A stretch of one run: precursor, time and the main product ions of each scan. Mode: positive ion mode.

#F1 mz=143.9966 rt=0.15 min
data = [(83.930, 2), (84.960, 100), (97.007, 14), (102.013, 4), (102.948, 2), (102.970, 18), (120.023, 42), (120.981, 2), (121.966, 6), (122.019, 49)]

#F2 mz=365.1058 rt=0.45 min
data = [(70.065, 9), (71.080, 6), (84.081, 9), (143.182, 6), (222.086, 10), (365.103, 100)]

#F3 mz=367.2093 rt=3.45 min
data = [(81.062, 6), (90.926, 7), (367.208, 100)]

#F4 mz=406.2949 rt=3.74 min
data = [(149.019, 6), (355.210, 7), (388.284, 28), (406.297, 100)]

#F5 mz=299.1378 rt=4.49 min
data = [(81.070, 6), (95.085, 7), (147.116, 6), (171.116, 8), (173.130, 6), (225.103, 6), (250.151, 6), (262.779, 6), (281.225, 6), (299.138, 100)]

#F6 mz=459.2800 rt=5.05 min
data = [(95.085, 3), (107.085, 4), (107.967, 4), (131.874, 4), (209.165, 3), (248.217, 3), (278.862, 3), (459.282, 100)]

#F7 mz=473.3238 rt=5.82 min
data = [(80.948, 20), (137.960, 4), (227.132, 3), (473.322, 100)]

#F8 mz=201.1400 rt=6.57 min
data = [(50.945, 3), (64.978, 4), (65.051, 3), (72.055, 4), (105.069, 5), (117.960, 5), (128.986, 4), (145.101, 8), (159.117, 7), (201.138, 100)]

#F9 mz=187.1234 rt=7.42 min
data = [(63.059, 3), (83.086, 5), (88.022, 38), (122.964, 17), (187.122, 100)]

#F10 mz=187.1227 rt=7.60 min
data = [(88.022, 27), (122.964, 15), (145.979, 4), (187.123, 100)]

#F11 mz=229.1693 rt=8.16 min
data = [(228.174, 20), (228.231, 26), (229.146, 7), (229.169, 100)]

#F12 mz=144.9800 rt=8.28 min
data = [(62.929, 18), (103.955, 15), (121.966, 100), (144.982, 4)]

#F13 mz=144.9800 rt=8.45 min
data = [(62.929, 18), (103.955, 13), (121.966, 100), (144.982, 4)]

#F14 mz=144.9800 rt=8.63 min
data = [(62.929, 17), (103.955, 13), (121.966, 100), (144.982, 3)]

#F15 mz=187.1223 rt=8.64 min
data = [(83.085, 2), (88.022, 10), (88.026, 1), (122.964, 8), (187.122, 100)]

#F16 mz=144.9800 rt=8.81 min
data = [(62.929, 19), (103.955, 13), (121.966, 100), (144.982, 4)]

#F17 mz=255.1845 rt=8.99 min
data = [(69.222, 5), (76.963, 5), (77.508, 5), (77.522, 6), (193.514, 6), (210.724, 6), (255.186, 100)]

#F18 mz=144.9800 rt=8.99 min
data = [(62.929, 22), (103.955, 16), (120.965, 3), (121.966, 100), (144.982, 4)]

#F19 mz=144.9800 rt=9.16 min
data = [(62.929, 18), (103.955, 13), (120.965, 3), (121.966, 100), (144.982, 5)]

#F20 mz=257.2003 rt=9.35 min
data = [(67.927, 4), (69.012, 4), (87.977, 7), (248.291, 5), (257.201, 100)]

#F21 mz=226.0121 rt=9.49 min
data = [(69.070, 83), (91.054, 100), (206.123, 95)]

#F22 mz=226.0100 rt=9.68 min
data = [(57.039, 87), (116.837, 88), (160.965, 100)]

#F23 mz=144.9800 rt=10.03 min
data = [(62.929, 19), (103.955, 13), (121.966, 100), (144.982, 4)]

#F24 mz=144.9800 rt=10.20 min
data = [(62.929, 20), (103.955, 16), (121.966, 100)]

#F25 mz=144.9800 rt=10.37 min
data = [(62.929, 21), (103.955, 13), (121.966, 100), (144.982, 4)]

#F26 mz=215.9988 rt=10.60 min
data = [(79.971, 18), (87.977, 100), (129.152, 23)]

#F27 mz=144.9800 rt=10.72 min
data = [(62.929, 21), (103.955, 14), (121.966, 100), (144.982, 5)]

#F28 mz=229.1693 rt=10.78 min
data = [(58.913, 2), (165.096, 2), (229.169, 100)]

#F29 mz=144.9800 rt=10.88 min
data = [(62.929, 20), (103.955, 11), (121.966, 100), (144.982, 4)]

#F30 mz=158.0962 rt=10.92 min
data = [(90.976, 25), (102.091, 5), (117.960, 3), (158.096, 100)]

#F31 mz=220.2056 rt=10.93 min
data = [(87.977, 10), (220.206, 100)]

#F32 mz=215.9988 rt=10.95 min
data = [(87.977, 100), (173.989, 63)]

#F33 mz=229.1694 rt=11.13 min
data = [(58.942, 2), (229.169, 100)]

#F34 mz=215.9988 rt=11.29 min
data = [(87.977, 100), (169.814, 10), (173.989, 43)]

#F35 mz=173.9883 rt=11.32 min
data = [(101.902, 66), (132.080, 100)]

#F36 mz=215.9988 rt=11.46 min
data = [(87.977, 100), (173.988, 26), (208.827, 10)]

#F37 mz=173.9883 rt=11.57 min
data = [(63.073, 100)]

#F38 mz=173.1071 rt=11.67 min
data = [(141.077, 1), (173.106, 100)]

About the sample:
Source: Rattus
Mass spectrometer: Q Exactive
Study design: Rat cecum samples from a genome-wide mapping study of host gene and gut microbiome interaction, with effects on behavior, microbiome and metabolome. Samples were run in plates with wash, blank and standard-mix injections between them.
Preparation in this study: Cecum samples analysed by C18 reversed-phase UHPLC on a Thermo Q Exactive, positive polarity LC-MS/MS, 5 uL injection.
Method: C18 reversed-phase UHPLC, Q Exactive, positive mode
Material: cecum
Title: SEED - Rat Cecum
MassIVE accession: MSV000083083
